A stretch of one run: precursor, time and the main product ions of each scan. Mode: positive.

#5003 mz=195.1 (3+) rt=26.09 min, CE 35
89.1 3
133.1 4
138.1 100
154.0 9
177.2 3

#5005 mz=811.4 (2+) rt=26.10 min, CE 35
308.2 2
456.2 2
665.7 3
666.5 14
680.2 44
681.0 14
722.8 14
723.5 5
728.2 6
729.0 2
736.8 100
737.5 33
788.4 17
793.6 11
794.4 3
802.2 3
995.4 3
1065.4 3
1066.4 6
1067.6 3
1164.5 6
1165.5 20
1166.6 6
1221.4 3
1222.4 8
1223.5 2

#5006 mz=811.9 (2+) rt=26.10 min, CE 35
308.2 2
666.7 11
667.5 3
680.6 53
681.6 11
722.8 4
723.6 15
728.6 6
736.6 30
737.5 100
738.4 5
789.0 27
794.1 11
794.9 2
802.6 5
995.5 3
1065.4 3
1066.4 6
1067.4 5
1164.5 4
1165.7 12
1166.6 10
1167.6 3
1221.5 2
1222.5 5
1223.5 9

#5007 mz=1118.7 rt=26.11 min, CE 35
613.4 85
938.1 30
1012.5 27
1043.4 96
1100.3 100

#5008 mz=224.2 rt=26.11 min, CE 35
96.3 3
112.4 3
123.3 3
148.4 3
154.3 3
160.3 4
168.0 8
175.0 4
178.1 5
182.8 24
187.1 3
188.2 12
189.3 2
190.0 7
196.2 8
197.0 9
198.0 3
201.0 5
206.1 10
207.1 100
208.1 67
209.4 3
215.2 10

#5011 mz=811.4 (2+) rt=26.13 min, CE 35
308.2 3
439.2 3
456.2 3
666.2 15
667.1 4
671.3 2
679.7 3
680.3 48
681.1 16
723.0 19
728.1 5
736.8 100
737.5 42
788.5 20
789.4 3
793.6 9
794.4 2
994.5 2
995.5 4
1065.4 5
1066.5 8
1067.4 3
1164.5 12
1165.5 20
1166.6 8
1221.5 4
1222.5 9
1223.6 3

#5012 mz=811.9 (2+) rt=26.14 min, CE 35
308.2 3
666.1 6
667.0 13
672.2 3
680.2 29
681.0 57
722.8 7
723.5 15
728.6 8
736.9 59
737.6 100
780.0 3
788.8 27
789.5 11
794.1 17
795.0 2
802.3 6
995.4 5
996.6 3
1065.5 3
1066.4 6
1067.5 5
1164.5 7
1165.5 16
1166.5 17
1167.6 3
1222.5 6
1223.5 9

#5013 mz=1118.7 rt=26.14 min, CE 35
956.0 80
1086.5 100

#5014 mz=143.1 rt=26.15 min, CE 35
69.2 2
71.2 8
83.2 2
97.2 10
98.1 2
99.1 4
102.0 50
107.1 6
115.1 6
120.0 5
122.5 24
125.0 100
126.0 3
131.4 12
134.1 3

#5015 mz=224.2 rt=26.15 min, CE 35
159.2 3
160.9 4
183.0 13
187.9 2
192.8 3
196.0 4
207.1 100
208.1 17

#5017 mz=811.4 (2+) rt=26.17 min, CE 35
308.3 4
421.2 2
456.2 3
666.2 13
666.9 6
680.3 51
681.0 16
722.8 16
723.5 5
728.1 6
736.8 100
737.6 34
788.5 23
793.6 7
794.4 3
802.2 4
994.5 2
995.4 4
1065.5 3
1066.5 10
1067.6 3
1164.5 7
1165.5 18
1166.5 7
1221.7 5
1222.6 6
1223.7 3

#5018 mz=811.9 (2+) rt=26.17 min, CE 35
308.3 3
666.2 7
667.0 15
679.9 14
680.7 57
681.5 12
682.6 3
722.7 4
723.4 16
728.4 6
736.7 35
737.3 100
738.1 28
789.0 26
793.7 5
794.4 14
802.6 7
995.4 3
996.5 5
1065.6 4
1066.5 6
1067.4 6
1164.7 9
1165.6 13
1166.5 17
1167.6 4
1222.6 6
1223.7 7

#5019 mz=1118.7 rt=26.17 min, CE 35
961.4 65
1100.5 100
1101.6 30

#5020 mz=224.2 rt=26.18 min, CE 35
152.2 4
153.3 2
159.0 3
161.1 5
164.9 2
178.0 4
183.0 13
187.9 4
189.0 6
190.1 2
193.0 6
196.0 6
197.0 16
198.9 5
206.1 10
207.1 100
208.1 36

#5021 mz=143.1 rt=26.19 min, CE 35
69.1 2
71.0 7
83.1 3
97.2 13
99.1 3
100.2 3
102.1 46
107.1 7
115.2 5
120.0 5
122.5 28
125.1 100
131.5 7
134.2 6

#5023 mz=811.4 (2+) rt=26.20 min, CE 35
538.2 3
555.3 2
665.8 4
666.5 14
671.6 3
680.2 58
681.0 14
722.8 18
723.4 6
728.1 7
736.7 100
737.4 38
788.4 22
789.1 5
793.4 4
794.1 11
801.8 3
802.5 3
994.4 3
995.4 4
1065.4 7
1066.5 8
1164.6 10
1165.6 22
1166.6 6
1221.4 4
1222.5 9
1223.5 4

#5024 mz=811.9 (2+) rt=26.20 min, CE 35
666.3 7
667.0 10
680.3 33
681.0 27
722.8 7
723.6 11
728.2 5
729.0 3
736.6 30
737.5 100
780.6 2
788.9 23
794.1 10
794.8 3
802.6 4
995.5 2
996.4 3
1065.5 3
1066.5 4
1067.5 5
1164.5 6
1165.5 9
1166.5 13
1167.6 5
1221.6 2
1222.5 4
1223.5 5

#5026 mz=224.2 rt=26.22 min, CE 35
124.3 4
137.4 3
138.1 4
148.0 2
159.3 5
161.1 20
178.1 5
183.1 17
187.2 3
190.1 4
197.0 19
200.9 3
207.0 100
208.1 31
210.1 5

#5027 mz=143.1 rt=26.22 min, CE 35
69.1 4
71.1 9
83.1 3
97.1 15
99.0 5
100.1 3
101.9 53
107.3 4
115.1 6
120.1 3
122.0 2
122.7 20
125.0 100
131.3 4
134.1 5

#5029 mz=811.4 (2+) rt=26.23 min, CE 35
308.2 3
666.2 12
666.8 5
671.5 3
680.2 43
681.0 14
722.9 16
727.6 3
728.5 4
736.8 100
737.4 29
738.1 4
788.3 22
789.2 6
793.7 10
794.6 3
802.1 4
994.4 2
995.4 5
1065.4 4
1066.5 7
1067.6 2
1164.4 9
1165.5 19
1166.5 7
1221.4 4
1222.5 7
1223.6 3

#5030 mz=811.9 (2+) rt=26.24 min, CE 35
308.2 3
666.1 8
667.1 9
672.3 3
680.2 20
680.9 49
681.9 4
722.6 5
723.5 13
728.6 8
736.6 35
737.3 100
738.0 33
789.0 32
793.8 8
794.5 14
802.6 4
995.4 2
996.4 3
1065.4 3
1066.5 6
1067.5 5
1164.8 7
1165.6 13
1166.5 19
1167.6 3
1222.5 4
1223.5 9

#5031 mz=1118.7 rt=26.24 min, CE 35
553.6 40
665.2 81
988.9 100

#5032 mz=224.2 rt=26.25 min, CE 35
99.0 4
122.0 3
151.3 4
153.2 2
159.1 15
159.9 6
161.2 16
178.1 20
179.1 4
181.2 17
183.0 52
188.2 3
189.0 28
190.0 16
193.3 4
196.0 8
197.0 27
199.1 8
200.9 4
203.9 4
206.1 30
207.2 100
208.2 38
209.2 2
210.2 5

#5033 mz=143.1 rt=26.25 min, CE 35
69.2 2
71.1 7
83.1 3
97.1 11
99.1 4
100.2 2
102.1 54
107.1 9
122.6 12
125.1 100
131.5 6
134.1 3

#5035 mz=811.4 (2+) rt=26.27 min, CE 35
308.2 2
666.3 9
667.0 4
671.6 3
680.2 44
681.0 13
722.8 9
723.5 5
728.1 5
736.4 16
737.0 100
737.9 5
788.5 19
789.3 2
793.6 10
801.8 2
802.5 3
994.3 2
995.5 4
1065.4 3
1066.5 7
1164.5 5
1165.5 18
1166.5 4
1221.7 3
1222.5 6
1223.5 3

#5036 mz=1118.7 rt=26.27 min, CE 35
920.3 100

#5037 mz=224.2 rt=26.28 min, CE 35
137.0 3
140.1 3
158.7 4
161.1 16
168.1 3
177.8 10
180.1 3
183.0 38
187.0 3
188.0 5
189.0 9
193.3 5
196.0 4
196.9 5
203.7 3
206.0 11
207.1 100
208.1 46
210.0 8
215.2 3

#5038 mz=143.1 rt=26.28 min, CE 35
69.1 3
71.1 9
97.2 11
102.1 51
107.2 7
115.1 6
121.8 3
122.6 21
125.0 100
134.1 9

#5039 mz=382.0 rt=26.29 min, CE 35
313.9 100

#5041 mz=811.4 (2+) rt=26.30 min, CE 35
308.3 2
666.2 11
666.9 4
680.3 37
681.0 14
722.8 9
723.5 4
728.1 5
736.9 100
738.0 3
788.3 12
789.1 8
793.7 10
794.6 2
802.2 3
994.4 3
995.5 3
1065.6 4
1066.6 5
1164.6 8
1165.6 15
1166.5 5
1221.5 3
1222.5 7
1223.6 2

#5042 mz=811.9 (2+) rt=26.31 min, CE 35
308.3 2
666.3 10
667.0 11
680.2 27
681.0 39
682.1 3
722.6 5
723.5 14
728.3 5
729.1 3
736.8 46
737.5 100
789.0 23
794.2 15
802.6 6
995.4 3
996.4 3
1065.5 3
1066.5 7
1067.4 8
1164.6 6
1165.5 10
1166.5 15
1167.6 3
1222.5 5
1223.6 8

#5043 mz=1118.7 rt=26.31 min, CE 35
392.3 72
666.6 41
802.2 53
1038.3 100
1061.8 54

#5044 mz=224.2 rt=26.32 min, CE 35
126.9 3
137.1 4
159.0 6
159.9 6
161.1 7
162.1 2
167.6 5
178.1 16
183.1 19
188.0 6
189.1 3
194.7 7
195.3 2
197.0 10
199.2 5
206.1 4
207.1 100
208.1 32
209.9 3
215.3 3

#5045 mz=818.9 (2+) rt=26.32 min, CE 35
472.3 10
571.2 7
666.0 19
666.8 5
680.1 53
687.7 5
722.7 10
736.5 67
737.5 11
744.3 8
744.9 10
777.7 23
778.4 20
779.1 6
786.6 100
787.4 17
795.9 5
801.2 21
808.4 6
809.6 6
994.4 7
1065.5 14
1066.6 5
1164.5 34
1165.5 20
1221.6 10
1222.6 8
1358.5 7

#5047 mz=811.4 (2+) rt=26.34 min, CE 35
456.3 2
666.2 14
667.0 2
680.4 61
681.5 3
722.8 13
723.6 4
728.1 4
736.4 12
737.0 100
737.9 8
788.3 13
788.9 9
793.7 10
802.2 3
995.4 4
1065.5 4
1066.5 5
1067.6 2
1164.5 5
1165.5 18
1166.5 7
1221.6 3
1222.5 7
1223.6 3

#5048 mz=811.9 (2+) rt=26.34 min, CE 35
666.0 6
666.9 10
680.3 23
681.0 42
682.1 2
722.8 6
723.6 13
728.5 6
737.2 100
738.0 23
788.9 18
789.5 6
794.2 12
802.7 5
995.4 3
996.5 2
1065.6 2
1066.6 5
1067.5 6
1164.6 4
1165.5 10
1166.5 13
1167.6 3
1222.6 4
1223.5 6

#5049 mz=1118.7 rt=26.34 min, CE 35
662.6 33
681.4 32
1047.2 21
1103.9 100

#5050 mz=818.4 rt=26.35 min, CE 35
290.3 3
308.2 5
472.2 8
571.4 5
642.3 8
665.7 11
666.4 4
680.0 48
687.8 6
688.5 4
722.7 11
727.7 8
728.4 3
735.5 4
736.3 30
736.9 28
744.5 23
745.4 3
769.3 4
777.8 38
778.4 19
785.6 4
786.6 100
795.9 4
796.5 3
800.7 7
801.4 8
808.3 5

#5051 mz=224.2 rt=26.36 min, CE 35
112.2 4
124.3 2
125.1 2
148.1 2
152.3 3
160.0 6
161.1 23
168.2 5
175.3 2
178.2 6
180.0 2
182.9 34
188.2 4
189.0 7
196.3 18
197.2 15
199.0 15
201.2 2
206.0 6
207.1 100
208.2 65

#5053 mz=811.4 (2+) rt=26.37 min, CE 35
665.7 2
666.5 15
671.4 2
679.9 17
680.5 48
681.8 2
722.8 12
723.5 4
728.1 10
736.7 100
737.5 30
788.7 20
793.7 9
994.6 2
995.5 3
1065.5 4
1066.5 7
1067.5 2
1164.5 8
1165.5 19
1166.6 5
1221.4 2
1222.4 8
1223.4 2

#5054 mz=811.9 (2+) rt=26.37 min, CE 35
308.2 4
665.8 4
666.9 16
680.1 30
681.0 57
723.3 13
724.0 4
728.6 9
736.9 63
737.6 100
738.4 3
788.8 23
789.4 8
794.2 16
795.1 3
802.6 7
995.6 5
1065.4 5
1066.5 7
1067.5 6
1164.5 7
1165.6 16
1166.6 19
1167.6 4
1221.6 3
1222.5 5
1223.6 8
1224.7 3

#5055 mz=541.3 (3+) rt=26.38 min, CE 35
491.3 11
497.9 4
509.7 7
525.6 7
679.8 3
736.5 100
737.4 3

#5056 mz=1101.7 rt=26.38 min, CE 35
358.3 3
372.4 3
485.3 18
486.2 9
487.2 7
505.1 3
514.2 3
515.3 3
537.2 5
607.3 9
608.2 5
620.2 6
633.5 3
647.2 13
648.3 37
665.3 65
666.3 100
745.8 5
831.3 3
858.2 2
874.5 3
892.5 16
893.3 7
971.5 12
989.3 5
1044.4 38
1074.3 4
1084.6 51

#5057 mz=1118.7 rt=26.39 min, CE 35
493.4 54
576.8 14
602.3 60
819.5 100
955.4 57
1100.9 30

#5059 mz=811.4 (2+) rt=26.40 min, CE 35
308.2 2
666.3 10
667.0 3
680.2 39
681.0 12
722.8 10
723.6 3
727.8 3
737.0 100
737.9 5
788.3 11
789.1 6
793.7 9
801.8 3
994.3 3
995.4 3
1065.4 3
1066.5 7
1164.6 6
1165.6 15
1166.5 6
1221.5 2
1222.5 5

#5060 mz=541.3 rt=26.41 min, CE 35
314.1 3
404.7 4
453.7 3
456.2 9
461.9 3
474.9 7
482.1 15
483.5 3
489.4 3
491.4 100
492.4 5
497.9 41
503.9 2
509.1 7
509.8 59
510.7 5
519.4 3
520.2 6
525.4 29
526.1 17
529.4 12
533.5 3

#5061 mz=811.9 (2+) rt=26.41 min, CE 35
308.3 3
666.3 9
667.0 10
680.6 53
681.4 9
723.2 13
724.0 4
728.3 5
736.3 9
737.2 100
737.9 18
738.5 4
789.0 24
794.2 6
795.0 2
802.4 3
995.4 5
1065.5 3
1066.5 4
1067.5 5
1164.5 7
1165.5 11
1166.6 13
1167.5 3
1221.7 2
1222.5 4
1223.6 7
1360.7 2

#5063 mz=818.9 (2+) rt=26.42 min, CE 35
472.3 8
642.3 4
666.1 11
679.8 24
680.4 27
688.0 9
722.7 10
728.1 9
736.6 58
744.5 8
777.9 25
778.6 22
786.6 100
787.6 9
801.1 13
802.1 6
808.5 6
809.6 4
994.4 6
995.4 5
1065.5 14
1066.6 6
1164.6 32
1165.5 19
1166.5 5
1221.5 10
1222.6 9
1359.6 6

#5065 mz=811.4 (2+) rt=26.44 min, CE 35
308.2 3
666.2 13
667.0 3
671.7 2
680.2 50
681.0 14
722.6 12
723.4 5
728.1 6
736.8 100
737.5 37
788.5 21
789.5 3
793.6 9
794.4 2
802.1 4
994.4 2
995.4 3
1065.5 5
1066.5 7
1067.5 2
1164.5 9
1165.5 21
1166.5 6
1221.5 5
1222.5 8
1223.5 4
1359.6 3

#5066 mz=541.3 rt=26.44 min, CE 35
404.7 7
406.9 3
454.0 5
456.2 6
457.2 2
475.0 11
482.0 12
483.8 7
489.7 5
491.4 100
492.4 3
497.9 30
509.6 61
519.8 5
524.6 4
525.8 42
529.3 4
533.3 2

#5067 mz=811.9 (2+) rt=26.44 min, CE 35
308.3 3
666.1 5
666.8 7
667.5 3
671.9 2
680.2 21
680.9 46
682.0 3
722.7 4
723.5 11
728.6 7
736.6 36
737.4 100
738.4 3
788.8 17
789.5 5
794.2 7
802.6 5
1065.4 2
1066.5 6
1067.5 7
1164.5 4
1165.5 11
1166.5 12
1167.5 2
1221.7 3
1222.7 4
1223.6 5

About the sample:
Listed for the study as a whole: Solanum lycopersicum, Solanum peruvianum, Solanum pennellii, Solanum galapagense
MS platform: LTQ-FT (Thermo Fisher Scientific)
Sample: cultivar: Furikoma; organism: Solanum lycopersicum; tissue: fruit
Dataset: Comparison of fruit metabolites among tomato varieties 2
